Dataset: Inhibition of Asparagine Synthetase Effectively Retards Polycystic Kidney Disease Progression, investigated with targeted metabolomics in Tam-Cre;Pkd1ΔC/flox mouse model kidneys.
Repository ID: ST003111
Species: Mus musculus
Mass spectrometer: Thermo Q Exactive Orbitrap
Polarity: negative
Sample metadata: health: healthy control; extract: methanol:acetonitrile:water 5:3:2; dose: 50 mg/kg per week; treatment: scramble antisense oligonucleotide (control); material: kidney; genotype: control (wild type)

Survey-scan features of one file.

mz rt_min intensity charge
338.795 3.97 2.4e5 -
156.921 3.97 1.1e5 -
80.917 3.98 4.4e5 -
293.837 3.98 7.3e4 1
126.965 3.98 4.9e5 -
156.895 3.98 1.7e5 -
316.779 3.99 6.6e5 1
109.041 3.99 8.4e4 -
337.797 4.00 2.1e5 -
339.796 4.00 1.6e5 -
80.917 4.01 4.7e5 -
162.893 4.01 2.6e5 -
336.796 4.01 1.2e5 -
314.785 4.01 1.1e5 -
338.761 4.01 7.5e4 1
136.892 4.02 3.4e5 -
340.796 4.02 3.2e5 1
334.797 4.02 1.9e5 -
318.778 4.02 6.2e4 -
121.030 4.02 8.0e4 -
74.025 4.05 2.0e5 -
126.965 4.05 5.0e5 -
80.917 4.07 4.6e5 -
94.981 4.07 4.4e5 -
89.024 4.07 2.0e5 -
109.041 4.07 1.3e5 -
97.041 4.07 1.1e5 -
89.024 4.09 1.9e5 -
121.030 4.09 7.2e4 -
156.921 4.09 1.1e5 -
117.929 4.09 5.3e5 -
156.895 4.10 1.4e5 -
195.906 4.10 4.8e5 -
117.929 4.12 4.7e5 -
94.981 4.12 3.8e5 -
127.001 4.12 3.6e5 -
89.024 4.12 2.0e5 1
109.041 4.14 1.8e5 -
246.981 4.14 1.1e5 -
310.935 4.14 8.8e4 -
121.030 4.14 7.4e4 -
376.907 4.14 6.1e4 -
192.911 4.14 1.7e5 -
84.991 4.14 1.4e5 -
228.932 4.14 7.0e4 -
94.981 4.14 3.9e5 -
99.006 4.14 3.2e5 -
204.971 4.14 1.9e5 -
270.942 4.14 1.1e5 -
100.986 4.14 1.1e5 -
286.974 4.14 8.4e4 -
352.945 4.14 6.8e4 -
127.001 4.15 6.0e5 1
181.009 4.15 1.4e5 -
162.960 4.15 9.2e4 -
112.986 4.15 1.3e5 -
176.984 4.16 7.7e4 -
80.917 4.17 4.3e5 -
89.024 4.17 1.9e5 -
117.929 4.17 4.2e5 -
106.041 4.17 4.1e5 1
109.041 4.18 1.9e5 -
95.025 4.18 9.5e4 -
114.934 4.19 1.9e5 -
120.032 4.19 1.7e5 -
117.929 4.20 4.0e5 -
121.030 4.20 7.5e4 -
89.024 4.22 1.8e5 -
117.929 4.23 3.8e5 -
109.041 4.24 2.5e5 -
107.025 4.24 6.2e4 -
195.906 4.24 3.4e5 -
126.965 4.25 4.7e5 -
89.024 4.25 1.9e5 -
121.030 4.25 7.6e4 -
126.965 4.27 4.6e5 -
80.917 4.27 4.4e5 -
114.934 4.28 1.7e5 -
75.009 4.28 1.4e5 -
195.906 4.29 3.4e5 -
99.020 4.29 9.6e4 -
121.030 4.30 7.5e4 -
89.024 4.31 2.0e5 1
109.041 4.32 2.1e5 -
114.934 4.32 1.7e5 -
126.965 4.33 4.8e5 -
159.894 4.33 1.4e5 -
121.030 4.34 8.3e4 -
74.025 4.35 2.7e5 -
97.041 4.35 2.0e5 -
74.025 4.39 2.7e5 -
89.024 4.39 2.0e5 -
121.030 4.39 8.4e4 -
127.001 4.39 2.9e5 -
80.917 4.40 4.6e5 -
95.025 4.40 1.1e5 -
122.036 4.40 6.1e4 -
195.906 4.42 3.0e5 -
127.001 4.43 2.8e5 -
97.041 4.43 1.9e5 1
132.923 4.43 1.6e5 -
99.020 4.43 1.6e5 -
126.965 4.46 4.5e5 -
121.030 4.46 8.3e4 -
99.007 4.46 1.2e5 -
75.009 4.48 2.5e5 -
195.906 4.49 2.8e5 -
86.025 4.49 1.7e5 -
115.051 4.50 2.9e5 -
99.020 4.50 1.5e5 -
121.030 4.50 8.3e4 -
195.906 4.50 2.8e5 -
89.024 4.50 1.9e5 -
141.017 4.50 5.7e5 -
114.934 4.50 1.5e5 -
98.025 4.51 2.7e5 -
68.014 4.52 3.4e5 -
99.020 4.52 1.6e5 -
92.025 4.52 1.3e5 -
121.030 4.52 9.2e4 -
141.017 4.53 5.6e5 -
74.025 4.53 2.9e5 -
132.923 4.53 1.6e5 -
93.021 4.53 9.7e4 -
97.041 4.53 2.1e5 -
89.024 4.54 2.0e5 -
120.032 4.54 1.4e5 -
80.917 4.55 4.1e5 -
117.929 4.55 2.9e5 -
132.923 4.55 1.5e5 -
80.917 4.56 4.2e5 -
99.020 4.56 1.5e5 -
120.032 4.56 1.5e5 1
141.017 4.57 5.6e5 -
115.051 4.57 3.0e5 -
98.025 4.57 2.9e5 -
132.923 4.57 1.6e5 -
117.929 4.59 3.0e5 -
132.923 4.59 1.5e5 -
114.934 4.59 1.4e5 -
74.025 4.60 3.0e5 1
68.014 4.61 3.2e5 -
75.009 4.61 3.1e5 -
97.041 4.61 2.2e5 -
132.923 4.61 2.0e5 -
86.025 4.61 1.8e5 -
113.036 4.61 1.6e5 1
99.020 4.61 1.6e5 -
109.041 4.61 1.7e5 -
120.032 4.62 1.5e5 -
114.934 4.62 1.4e5 -
141.017 4.62 5.4e5 -
117.929 4.63 2.9e5 -
89.024 4.64 2.1e5 -
86.025 4.64 1.6e5 -
78.919 4.65 4.3e5 -
126.965 4.65 4.8e5 -
80.917 4.65 4.4e5 -
74.025 4.65 3.1e5 -
117.929 4.65 3.0e5 -
132.923 4.65 1.8e5 -
99.020 4.65 1.5e5 -
114.934 4.65 1.3e5 -
97.041 4.66 1.9e5 -
94.981 4.67 2.6e5 -
132.923 4.67 1.7e5 -
98.025 4.68 2.8e5 -
89.024 4.68 1.9e5 -
85.004 4.68 1.4e5 -
75.009 4.68 3.4e5 1
109.041 4.68 1.7e5 -
114.020 4.68 6.8e4 -
97.041 4.69 1.8e5 -
86.025 4.69 1.7e5 -
99.020 4.69 1.7e5 -
89.024 4.70 2.0e5 -
113.036 4.70 1.7e5 -
114.934 4.70 1.3e5 -
86.025 4.70 1.7e5 -
93.021 4.70 1.0e5 -
121.030 4.70 9.2e4 -
115.051 4.71 3.1e5 -
151.040 4.72 1.5e5 -
99.020 4.72 1.5e5 -
141.017 4.73 4.8e5 -
117.929 4.73 2.7e5 -
86.025 4.73 1.7e5 -
109.041 4.73 1.5e5 -
69.009 4.73 1.2e5 -
114.934 4.74 1.3e5 -
126.965 4.74 4.7e5 -
80.917 4.74 4.3e5 -
97.041 4.74 1.9e5 -
120.032 4.74 1.5e5 -
121.030 4.74 9.0e4 -
74.025 4.75 3.2e5 -
117.929 4.75 3.1e5 -
112.986 4.75 1.0e5 -
86.025 4.76 1.7e5 -
99.020 4.76 1.6e5 -
80.917 4.77 4.3e5 -
94.981 4.77 2.5e5 -
126.965 4.77 4.9e5 -
98.025 4.77 3.1e5 -
114.934 4.77 1.2e5 -
121.030 4.77 9.2e4 -
68.014 4.78 3.1e5 -
117.929 4.78 2.7e5 -
97.041 4.78 2.1e5 -
113.036 4.78 1.6e5 -
89.024 4.80 1.9e5 -
132.923 4.80 1.7e5 -
127.001 4.81 2.6e5 -
121.030 4.81 8.0e4 -
126.965 4.82 4.8e5 -
120.032 4.82 1.4e5 -
80.917 4.82 4.3e5 -
74.025 4.83 3.3e5 -
98.025 4.84 3.4e5 -
115.051 4.84 3.2e5 -
75.009 4.84 3.9e5 -
68.014 4.84 3.3e5 -
117.929 4.84 2.8e5 -
86.025 4.84 1.9e5 -
99.020 4.84 1.7e5 -
72.009 4.84 1.6e5 -
113.036 4.84 1.6e5 -
86.025 4.86 1.8e5 -
126.965 4.87 4.5e5 -
113.036 4.88 1.6e5 -
121.030 4.88 9.2e4 -
141.017 4.89 5.0e5 -
151.040 4.89 1.5e5 -
72.009 4.90 1.6e5 -
114.934 4.91 1.2e5 -
75.009 4.91 3.6e5 1
78.919 4.92 4.0e5 -
115.051 4.92 3.0e5 -
98.025 4.93 3.1e5 -
94.981 4.94 2.3e5 -
113.036 4.95 1.7e5 -
120.032 4.95 1.3e5 -
78.919 4.95 4.1e5 -
72.009 4.95 1.7e5 -
151.040 4.97 1.3e5 -
121.030 4.97 9.4e4 -
126.965 4.97 4.8e5 -
75.009 4.98 3.7e5 -
120.032 4.98 1.3e5 -
